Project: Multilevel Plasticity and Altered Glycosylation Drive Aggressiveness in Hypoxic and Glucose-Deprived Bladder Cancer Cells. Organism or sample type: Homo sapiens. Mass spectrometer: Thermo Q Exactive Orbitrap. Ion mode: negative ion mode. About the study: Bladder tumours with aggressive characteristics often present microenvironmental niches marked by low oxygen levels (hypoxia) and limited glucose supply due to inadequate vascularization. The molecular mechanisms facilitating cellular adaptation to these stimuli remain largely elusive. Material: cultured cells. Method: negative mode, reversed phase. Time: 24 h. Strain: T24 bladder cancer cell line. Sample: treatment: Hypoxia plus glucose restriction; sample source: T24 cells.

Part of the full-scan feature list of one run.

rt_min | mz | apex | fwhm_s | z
13.90 | 208.0980 | 4.6e4 | 44 | -
13.90 | 183.0421 | 4.6e4 | 24 | -
13.93 | 223.0287 | 9.8e4 | 15 | -
13.93 | 149.0099 | 8.8e4 | 193 | -
13.93 | 135.0439 | 4.8e4 | 15 | -
13.93 | 171.9000 | 4.3e4 | 11 | -
13.95 | 239.0602 | 2.5e5 | 9 | -
13.95 | 313.0796 | 2.3e5 | 8 | -
13.95 | 751.5347 | 1.8e5 | 124 | -
13.95 | 746.1713 | 1.3e5 | 5 | 1
13.95 | 729.1808 | 1.1e5 | 5 | 1
13.95 | 166.0400 | 8.3e4 | 5 | -
13.95 | 719.1523 | 7.5e4 | 5 | -
13.95 | 721.1505 | 7.2e4 | 5 | -
13.95 | 136.9415 | 6.2e4 | 83 | -
13.95 | 255.0885 | 4.9e4 | 20 | -
13.97 | 112.9540 | 1.4e5 | 8 | -
13.97 | 133.0513 | 6.9e4 | 225 | -
13.97 | 212.0930 | 5.5e4 | 108 | -
13.97 | 188.0212 | 4.9e4 | 83 | -
13.99 | 167.8772 | 6.1e5 | 235 | -
13.99 | 764.5259 | 8.7e4 | 115 | -
13.99 | 852.5797 | 7.0e4 | 114 | -
13.99 | 504.7278 | 7.0e4 | 19 | -
13.99 | 603.3263 | 5.2e4 | 16 | -
13.99 | 170.0104 | 4.7e4 | 61 | -
14.01 | 830.5951 | 2.4e5 | 172 | -
14.01 | 95.9751 | 1.4e5 | 156 | -
14.01 | 146.0160 | 5.9e4 | 28 | -
14.01 | 752.5376 | 5.9e4 | 120 | -
14.01 | 182.9968 | 4.8e4 | 19 | -
14.01 | 269.2494 | 4.4e4 | 29 | -
14.06 | 163.0084 | 6.8e4 | 148 | -
14.08 | 157.9004 | 2.2e5 | 221 | -
14.08 | 156.9909 | 7.3e4 | 11 | -
14.08 | 146.0188 | 6.1e4 | 48 | -
14.10 | 112.9541 | 1.1e5 | 23 | -
14.10 | 688.4952 | 6.6e4 | 116 | -
14.10 | 146.0200 | 5.5e4 | 5 | -
14.13 | 848.5882 | 6.5e4 | 146 | -
14.13 | 726.5192 | 4.2e4 | 8 | -
14.15 | 103.0027 | 8.1e4 | 191 | -
14.15 | 621.4393 | 8.1e4 | 8 | -
14.15 | 185.0578 | 4.3e4 | 63 | -
14.17 | 128.9960 | 1.6e5 | 9 | -
14.17 | 740.5015 | 9.1e4 | 115 | -
14.19 | 118.0095 | 5.1e4 | 13 | -
14.21 | 857.5220 | 4.2e5 | 60 | -
14.21 | 135.0440 | 4.5e4 | 7 | -
14.24 | 148.9059 | 4.3e5 | 25 | -
14.24 | 397.3336 | 7.8e4 | 8 | -
14.24 | 447.2509 | 7.2e4 | 61 | -
14.24 | 170.0104 | 5.0e4 | 60 | -
14.24 | 180.0160 | 4.5e4 | 23 | -
14.24 | 194.8559 | 4.4e4 | 13 | -
14.26 | 128.9960 | 1.5e5 | 9 | -
14.30 | 368.2431 | 4.8e4 | 24 | -
14.33 | 858.5255 | 2.2e5 | 53 | -
14.33 | 772.5285 | 4.8e4 | 100 | -
14.33 | 143.9272 | 4.5e4 | 24 | -
14.33 | 294.9830 | 4.2e4 | 59 | -
14.35 | 861.5535 | 5.5e5 | 103 | -
14.35 | 793.5381 | 4.0e5 | 127 | -
14.35 | 835.5370 | 2.9e5 | 122 | 1
14.35 | 573.4868 | 1.5e5 | 12 | 1
14.35 | 446.7492 | 9.5e4 | 75 | -
14.35 | 433.7414 | 6.0e4 | 27 | -
14.35 | 194.9057 | 4.5e4 | 44 | -
14.37 | 114.9332 | 3.9e5 | 222 | -
14.37 | 767.5216 | 2.6e5 | 130 | 1
14.37 | 118.9260 | 2.5e5 | 224 | -
14.37 | 171.8739 | 1.8e5 | 228 | -
14.37 | 463.2848 | 8.3e4 | 29 | -
14.37 | 847.5375 | 7.2e4 | 91 | -
14.37 | 823.5768 | 5.5e4 | 100 | -
14.37 | 461.2672 | 5.5e4 | 52 | -
14.37 | 110.9748 | 5.2e4 | 28 | -
14.37 | 137.0348 | 5.1e4 | 92 | -
14.37 | 124.0337 | 4.5e4 | 9 | -
14.39 | 909.5539 | 1.2e5 | 70 | -
14.39 | 832.6061 | 6.6e4 | 134 | -
14.42 | 169.0264 | 6.0e4 | 124 | -
14.44 | 778.5580 | 1.6e5 | 122 | -
14.44 | 136.8979 | 4.5e4 | 27 | -
14.46 | 128.9960 | 1.7e5 | 11 | -
14.46 | 156.9910 | 7.7e4 | 15 | -
14.46 | 135.0442 | 4.7e4 | 19 | -
14.48 | 187.0134 | 4.5e5 | 223 | -
14.48 | 311.2966 | 2.8e5 | 9 | 1
14.48 | 116.9330 | 1.5e5 | 28 | -
14.48 | 112.9541 | 1.0e5 | 8 | -
14.48 | 154.9420 | 4.5e4 | 44 | -
14.50 | 307.1560 | 4.9e4 | 140 | -
14.53 | 910.5572 | 8.0e4 | 60 | -
14.53 | 154.9650 | 5.1e4 | 44 | -
14.53 | 116.0246 | 5.1e4 | 62 | -
14.53 | 137.9660 | 4.6e4 | 20 | -
14.55 | 166.9933 | 9.9e4 | 227 | -
14.55 | 369.8793 | 5.0e4 | 17 | -
14.55 | 346.8728 | 4.6e4 | 80 | -
